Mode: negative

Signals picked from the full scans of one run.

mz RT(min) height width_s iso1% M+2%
518.172 4.34 1.9e1 4 - -
708.206 4.35 9.1e0 5 - -
740.195 4.36 2.0e1 4 - -
101.943 4.36 7.1e0 3 - -
609.162 4.36 7.1e0 4 - -
103.926 4.36 9.1e0 7 - -
115.916 4.37 1.0e1 3 - -
102.951 4.38 2.5e1 5 - -
352.864 4.38 7.1e0 4 - -
648.221 4.38 5.1e0 5 - -
492.105 4.39 1.5e1 5 - -
180.894 4.39 5.1e0 3 - -
101.021 4.40 1.2e1 4 - -
190.928 4.40 9.4e0 6 - -
697.178 4.40 8.7e0 5 - -
134.990 4.41 1.0e1 8 - -
565.032 4.41 9.1e0 4 - -
680.090 4.43 9.1e0 3 - -
102.949 4.44 2.7e1 10 - -
123.906 4.44 5.1e0 4 - -
115.922 4.45 1.2e1 13 - -
100.934 4.48 7.6e0 3 - -
566.093 4.49 3.9e1 3 - -
118.993 4.50 6.6e0 6 - -
769.232 4.51 1.0e1 4 - -
578.979 4.52 4.1e1 4 - -
525.052 4.52 3.5e1 4 - -
103.922 4.52 1.0e1 3 - -
184.866 4.52 7.1e0 3 - -
937.297 4.52 5.1e0 4 - -
1008.063 4.52 3.1e1 3 - -
544.958 4.52 1.3e1 4 - -
152.894 4.53 2.2e1 5 - -
514.198 4.53 1.3e1 4 - -
392.092 4.57 3.7e1 3 - -
532.114 4.57 1.5e1 4 - -
134.987 4.57 9.4e0 4 - -
115.916 4.57 8.7e0 6 - -
777.272 4.58 8.1e0 6 - -
103.920 4.58 7.1e0 4 - -
753.222 4.59 2.4e1 3 - -
414.092 4.60 2.6e1 4 - -
775.979 4.60 2.2e1 3 - -
919.655 4.61 3.1e1 2 61 -
892.697 4.61 2.8e1 3 39 -
707.101 4.61 2.6e1 4 41 -
680.065 4.61 2.6e1 6 - -
615.113 4.61 2.5e1 5 - -
975.214 4.61 1.7e1 4 - -
722.067 4.62 2.8e1 3 - -
777.015 4.62 1.7e1 4 - -
794.023 4.62 1.6e1 3 - -
657.082 4.62 1.5e1 4 - -
667.033 4.62 1.2e1 3 - -
773.997 4.62 8.6e0 4 - -
792.998 4.63 3.8e1 4 - -
146.938 4.63 1.0e1 8 - -
821.983 4.63 1.7e1 3 - -
479.070 4.63 1.4e1 3 - -
781.295 4.64 3.8e1 5 - -
427.197 4.65 2.9e1 3 - -
206.086 4.65 2.3e1 5 - -
653.283 4.65 9.1e0 4 - -
262.862 4.65 8.1e0 3 - -
623.201 4.67 6.1e0 3 - -
178.976 4.68 9.8e0 4 - -
474.150 4.68 2.8e1 4 - -
464.085 4.69 1.6e1 4 - -
146.933 4.69 1.1e1 4 - -
419.131 4.70 1.2e1 4 - -
653.218 4.70 1.1e1 4 - -
591.153 4.71 4.1e0 3 - -
771.245 4.72 3.4e1 3 - -
173.872 4.72 1.5e1 4 - -
174.879 4.73 5.6e0 4 - -
555.204 4.74 7.4e0 7 - -
178.971 4.74 7.0e0 5 - -
609.186 4.75 1.5e1 5 - -
162.985 4.76 1.2e1 5 - -
117.926 4.76 8.1e0 7 - -
102.951 4.77 2.8e1 4 - -
474.150 4.77 2.5e1 5 - -
117.931 4.77 1.2e1 4 - -
103.918 4.78 1.2e1 8 - -
145.933 4.78 6.4e0 6 - -
229.020 4.78 6.1e0 11 - -
839.272 4.78 3.0e0 4 - -
115.923 4.79 1.4e1 20 - -
342.123 4.80 2.4e1 2 - -
534.158 4.80 2.2e1 3 - -
564.049 4.80 1.1e1 4 - -
161.048 4.80 7.1e0 10 - -
563.067 4.81 2.3e1 4 - -
552.040 4.81 1.2e1 3 - -
178.979 4.81 1.0e1 5 - -
118.997 4.81 6.1e0 4 - -
786.182 4.82 3.8e1 6 - -
174.879 4.82 8.1e0 5 - -
446.056 4.85 1.0e1 3 - -
162.985 4.86 1.1e1 3 - -
428.966 4.89 1.8e1 4 - -
487.970 4.89 1.7e1 4 - -
147.044 4.90 4.1e1 4 - -
465.933 4.90 3.3e1 4 - -
764.063 4.90 2.6e1 3 - -
833.002 4.90 1.8e1 4 - -
1129.076 4.90 1.6e1 3 - -
748.048 4.90 4.0e1 4 - -
1127.067 4.90 3.2e1 4 - -
223.419 4.90 3.1e1 2 - -
711.135 4.90 3.1e1 3 - -
481.993 4.90 3.0e1 6 - -
649.188 4.90 2.9e1 3 - -
695.145 4.90 2.4e1 6 - -
134.019 4.90 2.4e1 3 - -
1041.187 4.90 2.4e1 3 - -
203.072 4.90 1.6e1 3 - -
851.013 4.90 9.1e0 3 - -
178.063 4.91 3.3e1 4 - -
1074.146 4.91 2.1e1 4 - -
183.014 4.91 1.8e1 5 - -
396.999 4.91 1.7e1 4 - -
665.128 4.92 3.5e1 4 - -
357.131 4.92 3.4e1 4 - -
600.915 4.93 2.9e1 4 - -
699.121 4.93 1.8e1 8 - -
351.153 4.95 3.6e1 4 - -
653.165 4.96 1.3e1 5 - -
183.019 4.96 1.6e1 8 - -
147.046 4.96 1.3e1 4 - -
421.999 4.97 3.4e1 4 - -
797.327 4.97 3.3e1 4 - -
477.046 4.97 9.3e0 4 - -
112.984 4.97 6.1e0 6 - -
187.942 4.98 4.0e1 5 - -
704.120 4.98 3.7e1 3 - -
463.946 4.98 2.2e1 4 - -
1073.154 4.98 1.4e1 3 - -
1287.338 4.98 1.3e1 4 - -
787.990 4.98 1.3e1 3 - -
143.951 4.99 3.2e1 5 - -
178.064 4.99 2.9e1 5 - -
680.145 4.99 2.8e1 4 - -
165.049 5.00 4.1e1 4 - -
231.932 5.00 2.8e1 6 - -
813.294 5.00 2.3e1 5 - -
814.320 5.00 1.4e1 3 - -
803.973 5.00 7.1e0 4 - -
445.122 5.01 3.1e1 4 - -
554.925 5.01 1.4e1 6 - -
753.248 5.01 1.3e1 4 - -
537.334 5.01 5.1e0 5 - -
615.216 5.01 1.5e1 5 - -
117.930 5.01 7.1e0 5 - -
589.228 5.01 3.8e0 4 - -
352.854 5.04 4.1e0 3 - -
206.976 5.05 1.4e1 5 - -
520.181 5.06 2.3e1 4 - -
499.175 5.06 1.3e1 4 - -
562.106 5.07 6.2e0 4 - -
115.920 5.07 1.2e1 2 - -
680.138 5.07 1.2e1 4 - -
795.272 5.07 5.1e0 6 - -
679.155 5.08 3.0e1 3 - -
763.278 5.08 2.1e1 8 - -
183.013 5.08 1.4e1 6 - -
178.060 5.08 7.1e0 4 - -
164.053 5.09 1.1e1 5 - -
675.291 5.10 3.0e1 5 - -
579.201 5.11 3.4e1 4 45 -
807.258 5.11 3.2e1 5 - -
547.255 5.11 1.5e1 4 - -
100.935 5.12 8.7e0 6 - -
112.981 5.12 6.1e0 5 - -
591.173 5.12 4.0e1 4 - -
532.086 5.12 1.0e1 5 - -
427.202 5.13 2.9e1 3 - -
611.108 5.13 2.3e1 3 - -
162.986 5.13 1.2e1 5 - -
224.070 5.13 8.1e0 4 - -
760.286 5.13 5.1e0 6 - -
205.116 5.13 5.1e0 4 - -
409.194 5.14 2.3e1 2 - -
831.255 5.14 1.1e1 4 - -
146.890 5.14 4.1e0 6 - -
428.111 5.15 8.1e0 3 - -
605.178 5.16 1.5e1 4 - -
103.921 5.16 1.0e1 4 - -
732.033 5.16 8.1e0 3 - -
802.226 5.17 8.8e0 4 - -
218.864 5.17 7.1e0 4 - -
183.011 5.18 1.2e1 4 - -
117.924 5.18 8.1e0 6 - -
134.987 5.18 1.4e1 12 - -
341.103 5.19 1.1e1 5 - -
101.024 5.19 6.9e0 3 - -
814.226 5.20 6.1e0 3 - -
125.875 5.20 6.1e0 3 - -
533.167 5.21 2.7e1 4 - -
632.072 5.21 1.3e1 5 - -
133.012 5.22 1.7e1 2 - -
103.925 5.22 8.1e0 4 - -
617.218 5.22 5.1e0 3 - -
577.303 5.23 5.1e0 3 - -
123.902 5.23 5.1e0 5 - -
416.105 5.26 3.4e1 3 - -
842.148 5.26 1.4e1 6 - -
677.924 5.27 1.4e1 5 - -
183.014 5.27 1.3e1 6 - -
482.079 5.28 2.1e1 4 - -
152.897 5.28 1.6e1 3 - -
515.007 5.29 3.5e1 3 - -
414.092 5.29 3.0e1 5 - -
532.075 5.29 2.9e1 5 - -
559.010 5.29 1.8e1 5 - -
578.010 5.29 1.2e1 4 - -
133.015 5.30 1.1e1 3 - -
118.990 5.30 8.9e0 3 - -
100.930 5.31 9.1e0 6 - -
427.106 5.32 1.9e1 3 - -
206.978 5.33 1.4e1 6 - -
760.276 5.34 1.0e1 4 - -
802.252 5.34 5.1e0 4 - -
103.922 5.34 1.0e1 6 - -
759.256 5.35 2.6e1 7 - -
115.922 5.35 1.5e1 5 - -
471.191 5.35 1.5e1 5 - -
823.298 5.35 5.1e0 5 - -
419.138 5.36 1.2e1 4 - -
146.940 5.36 1.1e1 9 - -
638.158 5.38 2.5e1 4 - -
173.873 5.38 1.4e1 6 - -
640.173 5.39 9.1e0 4 - -
134.895 5.39 4.6e0 4 - -
137.012 5.40 3.8e1 5 - -
638.171 5.40 1.9e1 6 - -
547.266 5.40 6.1e0 4 - -
223.100 5.40 2.1e1 4 - -
484.062 5.40 1.6e1 5 - -
179.111 5.40 1.5e1 4 - -
433.217 5.40 9.1e0 7 - -
812.279 5.40 5.1e0 5 - -
578.142 5.41 5.0e0 5 - -
691.271 5.41 5.0e0 3 - -
162.983 5.42 1.2e1 10 - -
677.141 5.43 3.9e1 3 - -
708.100 5.43 2.2e1 3 - -
737.098 5.44 1.7e1 3 - -
649.238 5.44 7.1e0 6 - -
695.099 5.45 7.1e0 4 - -
773.300 5.45 6.1e0 5 - -
205.053 5.45 4.1e0 3 - -
115.922 5.46 1.4e1 3 - -
748.245 5.46 5.6e0 5 - -
102.949 5.47 2.6e1 29 - -
387.144 5.47 2.4e1 3 - -
480.099 5.47 7.1e0 4 - -
479.111 5.48 1.6e1 6 - -
623.160 5.48 1.5e1 3 - -
577.176 5.48 7.1e0 4 - -
183.014 5.49 1.6e1 4 - -
263.860 5.49 3.0e0 5 - -
760.228 5.50 6.2e0 3 - -
174.869 5.50 5.1e0 3 - -
746.228 5.51 6.1e0 6 - -
187.842 5.51 5.1e0 3 - -
101.941 5.51 8.1e0 7 - -
183.016 5.52 1.5e1 5 - -
118.990 5.52 9.1e0 4 - -
190.865 5.52 3.0e0 4 - -
146.940 5.54 1.9e1 10 - -
145.930 5.54 1.5e1 8 - -
137.011 5.55 3.9e1 10 - -
223.060 5.55 1.2e1 3 - -
112.983 5.55 6.1e0 3 - -
673.231 5.56 5.1e0 3 - -
451.076 5.57 8.1e0 5 - -
133.018 5.57 6.1e0 7 - -
659.188 5.57 3.0e0 4 - -
103.923 5.59 1.6e1 18 - -
178.980 5.59 1.2e1 4 - -
645.256 5.59 3.0e0 5 - -
206.975 5.60 2.5e1 4 - -
151.927 5.60 6.8e0 6 - -
593.166 5.61 9.1e0 4 - -
134.986 5.61 9.1e0 10 - -
145.937 5.61 8.1e0 4 - -
623.194 5.62 2.0e1 5 - -
174.876 5.63 1.0e1 5 - -
114.942 5.63 8.1e0 4 - -
746.251 5.63 7.1e0 4 - -
100.930 5.65 8.1e0 7 - -
476.061 5.65 6.1e0 3 - -
387.169 5.66 2.0e1 3 - -
145.926 5.66 1.1e1 4 - -
819.253 5.66 9.1e0 4 - -
172.861 5.66 6.1e0 5 - -
135.901 5.67 6.1e0 4 - -
206.978 5.68 1.8e1 5 - -
178.978 5.68 8.1e0 5 - -
112.991 5.69 7.9e0 9 - -
608.035 5.69 3.0e0 5 - -
117.926 5.70 9.1e0 4 - -
117.932 5.71 1.1e1 6 - -
127.866 5.71 6.1e0 5 - -
510.098 5.72 2.7e1 7 - -
173.872 5.72 1.1e1 5 - -
631.239 5.72 7.1e0 7 - -
648.251 5.72 4.4e0 4 - -
178.978 5.72 8.1e0 5 - -
554.114 5.73 3.2e1 5 - -
555.141 5.73 1.2e1 5 - -
102.947 5.74 2.4e1 7 - -
601.261 5.74 9.1e0 5 - -
656.112 5.75 1.6e1 5 - -
690.096 5.75 1.5e1 4 - -
174.880 5.75 8.1e0 6 - -
555.111 5.77 1.2e1 5 - -
577.331 5.77 5.1e0 3 - -
717.084 5.78 1.9e1 6 - -
621.166 5.78 4.1e0 3 - -
655.157 5.78 4.1e0 4 - -
162.983 5.78 1.5e1 4 - -
427.156 5.79 1.6e1 3 - -
607.161 5.79 6.7e0 4 - -
698.110 5.79 6.1e0 3 - -
115.920 5.81 1.9e1 26 - -
206.970 5.82 1.5e1 5 - -
112.984 5.82 6.1e0 10 - -
727.034 5.83 4.1e0 3 - -
173.870 5.83 1.3e1 3 - -
180.899 5.83 4.1e0 5 - -
102.951 5.84 2.9e1 15 - -
803.286 5.84 1.4e1 4 - -
529.256 5.84 1.1e1 4 - -
223.106 5.84 9.9e0 4 - -
144.928 5.84 7.9e0 4 - -
125.910 5.84 4.2e0 3 - -
178.975 5.85 8.1e0 5 - -
624.126 5.85 8.1e0 6 - -
428.173 5.85 8.1e0 4 - -
465.107 5.86 1.8e1 4 - -
179.109 5.86 1.2e1 10 - -
145.936 5.87 1.3e1 3 - -
519.303 5.87 1.1e1 4 - -
427.164 5.88 2.4e1 2 - -
451.216 5.89 3.8e1 5 - -
218.866 5.89 8.1e0 3 - -
190.928 5.89 9.1e0 5 - -
178.979 5.90 1.1e1 8 - -
134.865 5.90 4.1e0 2 - -
206.972 5.92 1.9e1 5 - -
430.121 5.93 3.0e1 6 - -
100.932 5.94 1.4e1 11 - -
521.322 5.94 1.5e1 4 - -
183.013 5.94 1.0e1 5 - -
118.997 5.94 5.1e0 5 - -
519.315 5.95 2.3e1 4 - -
615.244 5.95 1.2e1 4 - -
580.032 5.97 2.1e1 4 - -
590.261 5.97 1.8e1 6 - -
471.182 5.97 1.2e1 5 - -
134.988 5.97 8.3e0 7 - -
574.271 5.98 2.6e1 4 - -
476.624 6.00 4.0e1 5 - -
969.226 6.00 3.9e1 3 56 -
691.952 6.00 3.8e1 5 - -
428.104 6.00 3.4e1 9 - -
956.205 6.00 2.8e1 5 - -
618.256 6.00 2.8e1 5 - -
1111.362 6.00 2.7e1 5 - -
1011.148 6.00 2.4e1 4 - -
1024.128 6.00 1.4e1 5 - -
229.016 6.00 5.1e0 5 - -
534.038 6.00 3.1e1 6 - -
592.185 6.00 2.4e1 5 - -
444.097 6.00 1.7e1 5 - -
484.900 6.00 8.1e0 4 - -
478.559 6.01 1.9e1 3 - -
476.322 6.01 1.7e1 4 - -
600.998 6.01 1.2e1 5 - -
536.023 6.01 1.0e1 2 - -
613.968 6.01 8.1e0 4 - -
496.099 6.02 3.3e1 6 - -
226.878 6.02 2.1e1 7 - -
572.268 6.02 1.4e1 4 - -
474.091 6.03 2.9e1 3 - -
1010.163 6.03 2.2e1 3 - -
115.921 6.03 2.2e1 9 - -
345.909 6.03 1.5e1 5 - -
722.959 6.04 2.0e1 6 - -
371.113 6.04 1.6e1 5 - -
658.982 6.04 1.1e1 4 - -
807.234 6.04 9.6e0 4 - -
428.112 6.05 3.0e1 5 - -
593.008 6.05 1.2e1 5 - -
592.177 6.05 3.9e1 6 - -
530.023 6.05 1.4e1 5 - -
616.000 6.05 1.1e1 6 - -
521.328 6.07 1.4e1 4 - -
